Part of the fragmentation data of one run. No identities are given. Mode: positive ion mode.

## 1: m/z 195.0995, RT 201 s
[184.9400:55] | [174.9742:76] | [158.9190:31] | [156.9609:82] | [140.9584:47] | [138.9507:100] | [134.9902:37] | [134.9417:43] | [129.0697:54] | [120.9529:31] | [116.9309:56] | [105.0097:35] | [104.9832:43] | [92.0586:35]

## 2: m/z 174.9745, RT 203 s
[174.9737:71] | [156.9601:100] | [154.9867:18] | [149.9416:12] | [139.1845:9] | [138.9500:85] | [126.9484:37] | [120.9506:32] | [119.0798:34] | [100.9302:40] | [97.9591:40]

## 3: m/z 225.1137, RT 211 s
[213.9187:27] | [200.9238:27] | [194.8762:21] | [174.9899:25] | [166.9695:23] | [156.9711:100] | [152.9470:39] | [139.9606:31] | [138.9653:56] | [115.9644:26] | [104.9589:24] | [98.9605:51] | [61.9473:19] | [48.9143:27]

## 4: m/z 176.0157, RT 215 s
[158.9691:35] | [157.9619:40] | [156.9642:100] | [152.9488:41] | [142.9882:53] | [142.0971:45] | [140.9658:43] | [138.9534:81] | [134.9439:47] | [120.9472:38] | [107.9692:45] | [97.9612:55] | [92.9007:47] | [90.9790:57]

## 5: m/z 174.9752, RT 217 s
[166.9566:27] | [156.9631:50] | [154.9918:39] | [154.9571:30] | [152.9543:25] | [148.9684:38] | [140.9559:26] | [139.9526:41] | [138.9508:100] | [136.9791:22] | [132.0305:22] | [128.9634:36] | [100.9523:27] | [88.9516:33]

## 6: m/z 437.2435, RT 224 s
[375.1979:64] | [361.0087:100] | [314.3430:84] | [302.8198:87] | [295.1938:62] | [293.8886:62] | [279.1606:64] | [276.0005:80] | [264.7529:67] | [253.1436:62] | [234.1224:72] | [219.0224:95] | [177.0731:77] | [130.0596:67]

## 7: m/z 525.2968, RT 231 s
[471.9349:76] | [437.9454:85] | [420.8021:76] | [366.8561:82] | [364.1849:85] | [356.8988:91] | [352.1806:85] | [340.3738:84] | [320.7984:76] | [301.1426:78] | [286.0869:76] | [215.1313:95] | [165.1306:100] | [155.0884:78]

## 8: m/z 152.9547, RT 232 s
[134.9393:13] | [133.9308:44] | [132.9652:40] | [128.0677:53] | [120.9397:39] | [116.9309:100] | [113.9648:56] | [110.1014:37] | [110.0075:52]

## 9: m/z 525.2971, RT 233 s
[434.9269:88] | [416.8350:86] | [393.8684:80] | [392.3372:90] | [356.3990:78] | [321.1243:76] | [308.1669:80] | [259.9402:100] | [258.9144:88] | [225.0727:78] | [217.0770:75] | [188.9237:100] | [156.0765:80] | [143.1311:98]

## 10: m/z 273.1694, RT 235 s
[263.2622:43] | [236.9112:51] | [234.9506:96] | [216.9362:46] | [215.0524:37] | [208.0156:37] | [198.9319:99] | [197.8883:37] | [185.1187:100] | [158.9301:37] | [142.1138:40] | [128.0677:36] | [105.9540:37] | [97.9868:37]

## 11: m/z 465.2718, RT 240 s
[450.7534:75] | [420.8506:77] | [351.8217:98] | [293.1315:89] | [281.3128:91] | [281.0892:75] | [270.8630:80] | [250.1850:75] | [241.1976:91] | [190.0495:82] | [185.0940:100] | [158.0843:79] | [133.1005:79] | [110.9739:77]

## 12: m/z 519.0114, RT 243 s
[510.4632:41] | [507.4930:97] | [466.8857:39] | [463.1603:50] | [451.2657:40] | [443.8299:47] | [442.4929:100] | [439.1003:39] | [412.2924:43] | [372.9158:51] | [337.1211:44] | [306.9001:39] | [300.9115:41] | [286.9731:39]

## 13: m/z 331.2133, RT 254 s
[329.1906:52] | [269.2478:46] | [250.1572:49] | [248.9876:48] | [245.8569:48] | [236.9023:58] | [224.9325:57] | [223.2551:100] | [196.9796:54] | [164.1067:68] | [163.1495:51] | [149.1362:68] | [130.9944:71] | [101.9507:71]

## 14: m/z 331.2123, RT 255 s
[331.2102:100] | [329.1944:18] | [312.8526:15] | [296.6730:12] | [273.1611:11] | [261.0486:12] | [260.9136:13] | [255.8779:14] | [251.9295:12] | [244.0160:13] | [230.9481:13] | [222.9073:12] | [198.8921:13] | [134.9995:11]

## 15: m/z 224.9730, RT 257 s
[204.9783:36] | [194.1018:38] | [184.9641:40] | [177.0971:37] | [174.9851:65] | [168.0127:37] | [158.9942:37] | [156.9728:66] | [138.9652:100] | [134.9485:50] | [128.9567:40] | [123.0170:37] | [120.9533:56] | [120.0833:39]

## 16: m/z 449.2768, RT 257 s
[449.2790:100] | [414.8503:57] | [395.3312:43] | [387.0254:59] | [361.3646:52] | [351.3706:41] | [346.9598:71] | [315.2827:42] | [294.0663:45] | [284.8730:39] | [233.0883:54] | [219.1198:44] | [197.1248:44] | [181.1165:39]

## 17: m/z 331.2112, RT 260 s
[331.2097:100] | [329.1944:38] | [314.0471:38] | [298.2004:30] | [284.9537:41] | [264.8958:39] | [262.9009:35] | [232.8849:35] | [229.1640:39] | [171.0994:30] | [148.0832:29] | [123.0391:29] | [118.0679:30] | [107.0489:29]

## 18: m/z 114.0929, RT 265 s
[114.0914:100] | [112.0755:34] | [86.0623:50]

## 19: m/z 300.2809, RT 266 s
[300.2826:55] | [269.9256:49] | [255.1936:44] | [213.1101:48] | [213.0839:48] | [212.9155:47] | [212.1031:61] | [201.0704:50] | [188.0820:50] | [183.9506:43] | [141.1498:53] | [140.1411:100] | [102.1034:53] | [89.0267:44]

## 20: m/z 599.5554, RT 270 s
[528.8008:88] | [522.2808:82] | [504.2524:100] | [492.9570:78] | [462.4494:70] | [410.8065:94] | [400.8630:72] | [352.8160:78] | [338.2036:80] | [285.1116:68] | [266.0859:74] | [185.0943:84] | [159.0972:78] | [140.1420:88]

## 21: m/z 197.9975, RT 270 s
[193.1353:32] | [174.9735:61] | [163.0020:35] | [161.9517:40] | [158.9717:38] | [156.9642:29] | [153.9653:38] | [150.9598:33] | [140.9550:61] | [139.9512:35] | [138.9519:100] | [134.0645:33] | [129.0381:35] | [120.9529:56]

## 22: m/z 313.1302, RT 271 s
[295.1850:44] | [285.1786:44] | [279.8829:46] | [278.9015:44] | [277.9019:100] | [254.1296:52] | [234.8266:43] | [225.1980:54] | [217.0945:49] | [213.0710:44] | [199.0885:52] | [177.1580:43] | [171.0316:53] | [149.0583:49]

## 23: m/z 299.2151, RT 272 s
[259.1563:63] | [254.1907:83] | [244.9089:63] | [241.1329:68] | [234.9336:60] | [227.1676:63] | [212.1396:96] | [211.8973:61] | [185.1206:76] | [184.1092:100] | [170.1062:59] | [166.0475:60] | [147.1159:74] | [130.0809:66]

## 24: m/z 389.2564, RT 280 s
[351.1249:66] | [338.8595:59] | [336.9105:100] | [297.9018:65] | [277.9156:62] | [271.8604:59] | [263.0948:73] | [242.9230:79] | [233.0431:61] | [205.9485:68] | [177.0629:80] | [149.0227:94] | [133.0847:59] | [102.0693:89]

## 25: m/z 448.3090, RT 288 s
[435.8578:76] | [397.8725:82] | [366.8796:84] | [337.1543:78] | [319.2785:78] | [289.0371:100] | [288.0196:82] | [256.9808:82] | [209.1226:78] | [184.1696:94] | [172.1059:86] | [169.0490:82] | [107.0881:86] | [96.9769:78]

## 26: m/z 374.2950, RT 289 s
[351.8746:39] | [320.1608:38] | [297.2036:100] | [286.9158:40] | [281.1265:44] | [196.1787:38] | [194.0325:53] | [153.9678:35] | [149.1289:36] | [144.1033:71] | [125.1320:36] | [121.1062:39] | [93.1004:43] | [63.0961:37]

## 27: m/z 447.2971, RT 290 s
[447.2932:100] | [414.8544:7] | [406.1724:7] | [399.8276:8] | [356.9929:6] | [337.2489:7] | [333.9674:7] | [312.9581:8] | [310.1231:7] | [290.2630:11] | [231.0963:10] | [221.0213:8] | [161.1371:7] | [119.0865:7]

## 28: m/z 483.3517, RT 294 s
[430.2988:37] | [425.8101:28] | [423.2348:31] | [412.2850:100] | [408.0878:27] | [365.9265:30] | [338.1631:28] | [334.9209:27] | [321.1620:30] | [306.0705:28] | [297.0945:25] | [280.8360:33] | [269.9305:27] | [217.1590:33]

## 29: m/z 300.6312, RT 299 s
[275.2177:47] | [275.1351:42] | [275.0988:40] | [253.1361:100] | [245.1239:42] | [244.1371:52] | [228.1256:45] | [208.0989:55] | [203.0792:50] | [188.0978:37] | [178.9427:37] | [160.1130:47] | [113.0573:36] | [107.0838:40]

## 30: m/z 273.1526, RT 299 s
[262.1462:57] | [251.9072:55] | [239.9230:53] | [235.1239:97] | [214.1516:60] | [210.1164:53] | [198.9285:100] | [198.0872:65] | [197.1096:57] | [184.0181:52] | [175.0056:50] | [164.9261:52] | [133.0662:55] | [124.0434:55]

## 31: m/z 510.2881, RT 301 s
[508.3251:68] | [508.2398:70] | [507.7912:93] | [507.3025:77] | [474.2600:80] | [456.2430:80] | [452.8103:66] | [426.2501:93] | [403.8494:100] | [366.1935:86] | [295.0982:73] | [169.9818:80] | [158.9040:71] | [122.0345:96]

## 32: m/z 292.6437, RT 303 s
[275.1647:67] | [270.9160:65] | [257.9835:78] | [253.1378:75] | [249.1196:68] | [244.9341:73] | [244.1342:73] | [235.1259:82] | [225.1109:78] | [209.1196:78] | [202.0710:88] | [160.1306:65] | [135.1036:68] | [133.1054:100]

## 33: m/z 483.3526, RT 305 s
[429.0155:34] | [423.0424:34] | [412.2860:100] | [382.6562:35] | [341.9324:34] | [338.2451:48] | [337.2538:70] | [273.1676:34] | [266.1702:32] | [254.1772:33] | [250.1712:32] | [200.0754:40] | [173.0914:36] | [145.0998:32]

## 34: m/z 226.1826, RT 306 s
[193.0608:40] | [174.9855:50] | [156.9763:83] | [148.9443:39] | [138.9651:90] | [138.9383:54] | [136.1142:40] | [131.0878:40] | [123.0811:38] | [122.9697:46] | [116.9719:42] | [114.9573:100] | [95.0850:38] | [93.0697:51]

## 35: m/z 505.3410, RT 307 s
[505.3362:100] | [485.8953:4] | [438.5256:3] | [437.5342:4] | [435.1229:4] | [427.1552:5] | [410.8677:5] | [385.7899:4] | [315.1561:4] | [268.2172:4] | [249.1104:4] | [240.9883:4] | [235.1353:4] | [195.0767:4]

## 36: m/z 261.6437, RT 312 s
[253.1376:80] | [244.9340:91] | [239.1992:84] | [214.2128:80] | [207.1239:88] | [206.1154:86] | [205.1266:95] | [204.0988:81] | [188.0955:88] | [182.1116:86] | [171.0994:94] | [153.0849:84] | [147.1224:100] | [133.0686:80]

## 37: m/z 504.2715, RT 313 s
[504.2654:100] | [502.4659:16] | [502.3074:15] | [497.5147:17] | [476.0908:17] | [476.0343:13] | [325.1444:14] | [325.0475:14] | [298.1420:19] | [258.1784:20] | [166.0681:15] | [140.1420:18] | [135.1151:14] | [133.1030:15]

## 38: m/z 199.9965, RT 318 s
[177.9774:29] | [174.9764:30] | [162.9535:35] | [158.9631:44] | [156.9648:100] | [150.9446:30] | [148.9586:35] | [141.9619:30] | [140.9564:55] | [134.9438:32] | [129.0221:35] | [120.9558:61] | [116.9303:33] | [104.9464:28]

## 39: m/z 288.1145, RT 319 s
[247.1098:40] | [237.0959:85] | [219.0896:56] | [209.0791:35] | [209.0532:32] | [201.0795:100] | [183.0684:76] | [172.0065:32] | [151.0135:32] | [146.1256:31] | [145.1210:94] | [122.9794:31] | [117.0921:33] | [105.0566:37]

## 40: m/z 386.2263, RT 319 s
[331.9699:21] | [259.0886:24] | [258.0856:24] | [256.8242:21] | [252.1126:23] | [237.1013:83] | [226.1549:24] | [219.0860:22] | [211.0956:22] | [201.0819:100] | [197.9976:23] | [183.0682:63] | [171.0316:22] | [110.0994:20]

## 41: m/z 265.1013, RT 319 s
[238.1045:97] | [237.1024:53] | [220.0931:51] | [201.0796:100] | [184.9416:58] | [161.0032:51] | [156.9491:53] | [135.0827:51] | [133.0332:80] | [116.9696:50] | [105.1301:51] | [105.0342:58] | [98.9964:73] | [98.9910:64]

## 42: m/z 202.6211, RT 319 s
[201.0785:100] | [184.0722:42] | [183.0678:89] | [180.9615:38] | [167.0338:43] | [159.9720:37] | [157.0128:31] | [153.9208:32] | [152.9494:38] | [149.0705:50] | [127.0046:34] | [106.9932:31] | [96.9376:39] | [84.9451:42]

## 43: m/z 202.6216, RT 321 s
[201.0803:75] | [199.0604:67] | [169.0125:67] | [168.9660:77] | [160.9754:72] | [159.9644:58] | [158.0720:98] | [154.9100:65] | [141.9596:86] | [140.9630:74] | [133.0731:89] | [132.0819:100] | [105.0750:77] | [101.9526:79]

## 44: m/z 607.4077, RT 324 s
[607.4088:100] | [522.8816:29] | [477.3381:32] | [425.0675:29] | [376.8891:28] | [368.8851:30] | [366.9899:30] | [305.1314:34] | [294.0939:30] | [280.2162:32] | [262.2495:33] | [214.1459:28] | [208.9958:36] | [173.0916:32]

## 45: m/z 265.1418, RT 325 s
[253.9268:34] | [237.1004:56] | [230.9572:31] | [216.9437:37] | [201.0701:30] | [176.9648:41] | [169.0929:35] | [167.0905:32] | [161.0185:31] | [155.0018:43] | [141.0435:37] | [139.0392:30] | [136.9234:42] | [98.9843:100]

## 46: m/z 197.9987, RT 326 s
[176.9840:24] | [174.9747:70] | [158.9718:25] | [157.1015:23] | [156.9905:23] | [156.9610:100] | [140.9574:37] | [139.9536:21] | [138.9566:34] | [135.9447:22] | [129.8465:28] | [122.9685:19] | [120.9551:19] | [107.0901:26]

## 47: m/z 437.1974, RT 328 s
[437.1919:100] | [395.1852:26] | [385.1643:26] | [369.8477:26] | [354.7293:27] | [329.7113:33] | [328.2060:28] | [311.9030:25] | [306.8724:25] | [259.0556:27] | [247.1257:25] | [224.7804:28] | [131.0810:25] | [123.0834:29]

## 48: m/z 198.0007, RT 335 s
[168.9298:52] | [158.9650:69] | [158.9217:44] | [157.9647:54] | [156.0792:46] | [145.9524:49] | [141.9669:41] | [140.9563:46] | [139.0580:50] | [138.9549:100] | [125.0030:41] | [122.9443:45] | [118.9455:48] | [82.9539:47]

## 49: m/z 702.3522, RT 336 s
[637.4962:37] | [605.0254:45] | [573.6796:56] | [562.7394:39] | [542.3006:40] | [494.8147:40] | [480.8491:38] | [438.8583:39] | [422.0771:44] | [406.3088:55] | [280.2603:77] | [262.2517:100] | [215.1197:38] | [132.0831:37]

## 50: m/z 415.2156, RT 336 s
[355.0064:49] | [354.8527:47] | [322.9946:43] | [315.8343:54] | [305.2078:45] | [288.8981:40] | [277.1295:45] | [264.1383:41] | [212.0365:40] | [189.1290:53] | [133.0641:42] | [123.0810:44] | [119.0856:100] | [107.0880:42]

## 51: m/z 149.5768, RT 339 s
[138.0225:37] | [135.1089:50] | [134.0738:41] | [133.0732:40] | [124.0036:43] | [122.0191:43] | [121.0318:41] | [119.0626:58] | [114.0415:40] | [107.0716:100] | [103.0327:36] | [96.0264:53] | [87.9689:41] | [87.0232:92]

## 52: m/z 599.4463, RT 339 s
[453.7765:34] | [450.0785:43] | [439.8764:44] | [373.9197:38] | [369.1932:43] | [367.1768:36] | [361.9818:43] | [285.1083:37] | [259.0619:33] | [250.8062:34] | [179.0494:33] | [175.1322:38] | [157.1177:33] | [117.0914:100]

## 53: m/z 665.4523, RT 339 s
[665.4437:100] | [601.0326:19] | [492.8556:18] | [479.2272:18] | [478.1864:17] | [453.1661:25] | [437.2003:27] | [427.1958:18] | [420.9291:17] | [388.9937:17] | [351.1769:21] | [303.1945:18] | [191.1077:18] | [177.0920:18]

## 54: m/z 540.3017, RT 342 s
[516.3569:33] | [488.2704:26] | [438.8621:30] | [437.1959:27] | [386.4654:27] | [298.1073:29] | [285.2155:29] | [281.2639:25] | [275.1151:29] | [267.1256:32] | [262.2523:100] | [253.1659:25] | [235.0950:35] | [133.0983:28]

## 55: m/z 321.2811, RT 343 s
[318.8624:31] | [304.0338:30] | [290.8908:56] | [242.8981:33] | [228.0326:30] | [218.1841:29] | [211.1044:35] | [210.1599:42] | [209.1533:100] | [209.1167:37] | [196.9154:38] | [172.9424:31] | [127.0720:30] | [105.0751:31]

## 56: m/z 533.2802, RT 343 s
[415.8484:80] | [398.0668:73] | [396.0679:100] | [384.3443:100] | [340.8884:80] | [325.1446:89] | [302.8827:80] | [296.1591:96] | [261.0294:74] | [251.0269:73] | [160.0376:87] | [130.9989:84] | [109.1014:76] | [102.0733:87]

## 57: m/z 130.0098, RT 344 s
[116.9310:100]

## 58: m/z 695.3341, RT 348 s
[654.7524:40] | [596.9843:47] | [593.3668:60] | [575.7503:56] | [561.7152:58] | [508.2395:44] | [453.1608:100] | [438.2016:89] | [437.2503:44] | [437.1923:46] | [435.8489:54] | [376.9043:45] | [314.0928:55] | [149.0997:49]

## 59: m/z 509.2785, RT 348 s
[509.2777:100] | [476.2657:33] | [462.1669:29] | [396.8562:30] | [342.8570:25] | [335.1870:28] | [323.1591:25] | [259.0842:25] | [214.1720:32] | [196.1089:30] | [185.0374:24] | [175.1531:30] | [169.1057:30] | [107.0838:25]

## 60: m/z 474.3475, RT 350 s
[460.7436:32] | [414.8466:30] | [387.2372:30] | [307.1792:33] | [294.2783:100] | [276.2623:32] | [252.9225:37] | [251.2004:39] | [223.0857:29] | [209.0736:28] | [140.0761:28] | [137.1215:31] | [103.0772:30] | [94.9900:33]

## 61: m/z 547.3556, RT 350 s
[459.7401:82] | [419.8641:85] | [409.1183:75] | [323.9291:70] | [317.1623:80] | [283.8798:70] | [279.1578:90] | [269.0716:68] | [243.1525:80] | [236.1188:73] | [216.8649:67] | [177.0099:80] | [135.0691:100] | [120.1052:83]

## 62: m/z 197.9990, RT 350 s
[176.9751:50] | [174.9748:69] | [166.9568:48] | [163.0072:54] | [156.9610:88] | [155.0837:42] | [152.9506:44] | [138.9494:100] | [137.0329:73] | [134.9418:47] | [122.9471:63] | [120.9518:83] | [116.9752:41] | [106.9913:81]

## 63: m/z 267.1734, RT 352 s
[243.1527:29] | [239.1317:28] | [237.0986:27] | [206.0086:30] | [183.0701:60] | [180.0710:38] | [133.0641:27] | [130.0259:31] | [126.9868:31] | [120.9837:26] | [109.8908:25] | [109.1057:32] | [104.9161:23] | [98.9844:100]

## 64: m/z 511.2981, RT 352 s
[509.2744:100] | [445.8831:50] | [418.4138:51] | [391.7743:44] | [371.2424:57] | [280.0899:46] | [267.1217:53] | [215.0674:45] | [209.1370:49] | [203.1561:47] | [184.0697:48] | [145.1043:43] | [132.0833:44] | [123.1165:53]

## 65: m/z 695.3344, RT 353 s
[695.3292:100] | [693.4517:53] | [590.6798:25] | [554.8969:24] | [533.4755:27] | [522.7590:26] | [516.1498:28] | [453.1524:44] | [438.2106:32] | [437.2425:23] | [356.1552:23] | [303.1462:29] | [281.1367:23] | [240.1885:25]

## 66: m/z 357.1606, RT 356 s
[342.1865:47] | [293.0482:45] | [276.1265:100] | [237.0920:30] | [228.0581:30] | [219.0520:34] | [195.1040:54] | [193.0522:28] | [173.0103:29] | [161.0714:29] | [158.9968:33] | [156.0351:35] | [127.0719:27] | [109.0286:30]

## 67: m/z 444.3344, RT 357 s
[444.3322:31] | [426.3353:36] | [335.1617:28] | [308.8839:30] | [297.8948:38] | [268.8431:30] | [251.1215:27] | [249.0410:32] | [236.1495:100] | [235.1258:26] | [203.0341:30] | [175.0111:32] | [134.0116:30] | [126.0510:27]

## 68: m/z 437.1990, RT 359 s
[435.2626:100] | [350.0772:62] | [331.0675:72] | [329.0354:69] | [324.0971:59] | [303.1241:65] | [295.1389:69] | [246.1564:59] | [239.0882:82] | [223.9007:69] | [217.1308:66] | [208.0702:89] | [150.0937:73] | [121.0995:59]

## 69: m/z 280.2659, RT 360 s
[280.2626:47] | [224.1420:40] | [198.0788:52] | [189.0249:42] | [169.0721:51] | [167.0055:38] | [165.9013:45] | [159.1247:66] | [149.0211:100] | [134.9416:49] | [133.0685:56] | [124.0423:43] | [113.0404:53] | [107.0488:40]

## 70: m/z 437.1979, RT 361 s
[437.1923:100] | [350.1590:10] | [305.1102:10] | [304.6862:12] | [303.1302:25] | [302.9932:12] | [277.1757:10] | [253.1406:14] | [211.1909:12] | [193.0522:12] | [189.1316:11] | [176.1395:13] | [171.1044:10] | [121.1039:12]

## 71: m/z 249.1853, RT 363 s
[187.0679:32] | [162.0858:30] | [160.1230:29] | [156.0938:32] | [154.9372:33] | [135.0525:75] | [133.0661:43] | [123.0787:100] | [119.0842:35] | [114.0328:41] | [110.9761:29] | [105.0239:43] | [98.9822:39] | [87.0175:35]

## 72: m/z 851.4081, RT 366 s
[662.0298:15] | [607.8043:14] | [602.7950:14] | [535.2876:21] | [532.9693:15] | [453.1710:16] | [438.1959:40] | [437.1969:100] | [436.6803:15] | [435.2425:16] | [433.2682:15] | [401.1699:15] | [306.1438:16] | [259.0874:15]

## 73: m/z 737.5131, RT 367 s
[611.0427:64] | [603.9053:66] | [496.2328:63] | [453.7596:55] | [438.1918:96] | [437.1915:100] | [413.0042:62] | [410.9924:55] | [373.1967:55] | [281.0999:64] | [276.1267:58] | [254.1172:63] | [177.1185:59] | [140.1444:68]

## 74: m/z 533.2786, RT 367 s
[533.2709:100] | [492.8634:22] | [474.7891:18] | [364.1550:21] | [356.2115:18] | [341.9108:20] | [333.1680:18] | [322.2084:20] | [313.2190:19] | [255.7475:18] | [233.1676:20] | [223.0946:18] | [211.2115:20] | [140.1468:19]

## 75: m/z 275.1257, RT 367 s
[273.1690:100] | [237.0494:46] | [235.9536:47] | [234.9528:73] | [227.0207:46] | [216.9511:84] | [215.0235:44] | [207.8982:66] | [198.1407:52] | [157.0073:52] | [154.9994:46] | [149.1265:43] | [149.0077:45] | [125.9951:54]

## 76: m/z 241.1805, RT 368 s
[238.1138:48] | [222.0374:68] | [213.0492:49] | [202.0765:52] | [192.9445:75] | [184.9807:100] | [175.0215:70] | [172.1110:48] | [171.1097:75] | [170.9588:63] | [145.0276:46] | [133.0961:73] | [129.0719:63] | [117.9771:49]

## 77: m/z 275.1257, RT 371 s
[235.1316:41] | [234.9507:53] | [227.0325:43] | [224.8904:39] | [201.0111:54] | [194.1183:36] | [192.0468:36] | [184.8911:36] | [170.9248:41] | [157.0352:39] | [152.9493:39] | [137.0583:39] | [131.0033:100] | [123.0434:38]

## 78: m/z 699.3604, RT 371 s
[637.3701:88] | [635.9288:100] | [557.7783:86] | [545.7354:94] | [529.2353:92] | [426.0934:78] | [395.2399:92] | [313.1691:94] | [263.1621:86] | [258.2773:88] | [211.1446:96] | [207.1381:88] | [197.0744:88] | [179.1823:92]

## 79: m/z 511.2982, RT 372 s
[437.3041:48] | [375.8808:44] | [351.2734:36] | [337.1756:41] | [281.1462:45] | [261.2123:38] | [254.2850:40] | [226.9156:37] | [175.9520:41] | [171.0836:43] | [162.0453:58] | [157.1025:100] | [123.8948:37] | [104.1081:37]

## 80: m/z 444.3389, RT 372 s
[426.3200:19] | [382.8508:10] | [374.3080:10] | [325.0902:10] | [294.3120:12] | [237.1500:15] | [236.8438:10] | [236.1486:100] | [219.1432:10] | [200.1344:11] | [185.1158:12] | [167.9997:10] | [144.1032:11] | [121.1017:12]

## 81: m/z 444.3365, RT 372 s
[427.3341:25] | [426.3221:38] | [410.4029:25] | [389.1820:24] | [382.3295:24] | [283.2327:22] | [259.8601:26] | [237.1582:31] | [236.2134:21] | [236.1469:100] | [235.1379:22] | [234.1684:30] | [232.1110:22] | [107.0818:21]

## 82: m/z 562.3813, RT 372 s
[559.3829:24] | [506.2226:24] | [395.0742:27] | [333.2659:26] | [280.2661:27] | [279.1577:25] | [234.1471:30] | [229.0856:24] | [149.1313:27] | [133.1087:37] | [132.1048:25] | [131.0855:28] | [121.0646:26] | [104.1090:100]

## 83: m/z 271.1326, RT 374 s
[205.0353:46] | [187.0926:57] | [180.9076:51] | [176.9144:49] | [176.1370:47] | [159.1926:54] | [158.9566:44] | [158.1916:100] | [145.0280:55] | [143.0597:58] | [132.9377:47] | [128.9589:53] | [105.0668:46] | [70.0904:48]

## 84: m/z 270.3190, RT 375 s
[270.3210:100] | [220.0903:36] | [191.0555:35] | [172.0876:41] | [169.0257:37] | [162.0911:35] | [158.1905:60] | [157.1776:33] | [157.0928:40] | [137.1005:44] | [136.9304:35] | [121.0997:40] | [118.9215:32] | [100.9913:37]

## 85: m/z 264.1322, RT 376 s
[242.9663:39] | [222.9281:46] | [201.0735:39] | [201.0368:35] | [195.9168:35] | [194.0354:40] | [169.0127:39] | [161.1322:49] | [156.0319:36] | [154.9424:38] | [153.1293:39] | [98.9842:100] | [95.0870:39] | [47.9338:41]

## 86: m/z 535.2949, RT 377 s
[535.2870:100] | [533.2686:12] | [454.2772:11] | [410.4964:11] | [364.0716:11] | [351.9384:12] | [347.1457:12] | [323.1488:12] | [307.1953:13] | [252.1256:12] | [211.1103:11] | [187.1133:11] | [132.0970:26] | [104.1094:19]

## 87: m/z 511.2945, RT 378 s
[465.9101:88] | [403.4856:93] | [367.9590:95] | [313.0780:90] | [259.1003:98] | [247.1037:83] | [242.2037:87] | [231.2205:93] | [205.1010:100] | [175.1269:92] | [130.0053:82] | [124.0545:80] | [104.1062:77] | [47.9062:85]

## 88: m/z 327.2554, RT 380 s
[310.8317:40] | [303.1287:33] | [257.0668:43] | [254.1299:41] | [213.1626:33] | [185.9185:33] | [185.1323:32] | [173.0968:37] | [169.0696:34] | [152.9791:32] | [137.0593:100] | [121.1062:39] | [112.0523:42] | [106.0751:32]

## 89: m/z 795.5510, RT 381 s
[795.5420:100] | [743.3351:12] | [594.7792:12] | [591.7444:12] | [587.9885:12] | [582.7158:12] | [437.2145:14] | [391.1953:13] | [376.9086:14] | [320.2038:15] | [305.1976:12] | [289.1492:12] | [135.0505:11] | [123.0436:12]

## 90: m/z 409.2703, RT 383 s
[409.2648:100] | [407.2203:38] | [407.1802:78] | [371.2186:41] | [351.1168:35] | [309.2893:38] | [295.9395:36] | [277.1380:53] | [269.1397:36] | [267.9916:41] | [239.0635:42] | [187.1061:34] | [182.0685:37] | [176.1184:39]

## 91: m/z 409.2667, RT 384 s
[409.2620:100] | [407.1725:61] | [406.2832:43] | [389.2680:24] | [354.2372:22] | [343.4018:28] | [303.7935:27] | [302.1652:22] | [264.1635:23] | [251.1112:24] | [245.1171:27] | [234.8414:23] | [229.0760:25] | [169.1028:22]

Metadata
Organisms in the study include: Acropora, Porites
Acquired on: maXis
Study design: Coral holobionts on remote reef islands were sampled along transects across the interface with competing algae or other corals. Samples A to E run from coral, through the interaction zone, into the competitor. The study tests how self versus non-self interactions change the coral metabolome.
Run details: transect sample: C; material: coral or algae tissue disc; method: maXis qTOF positive mode; extract: 70% methanol; setting: Malden island
Study: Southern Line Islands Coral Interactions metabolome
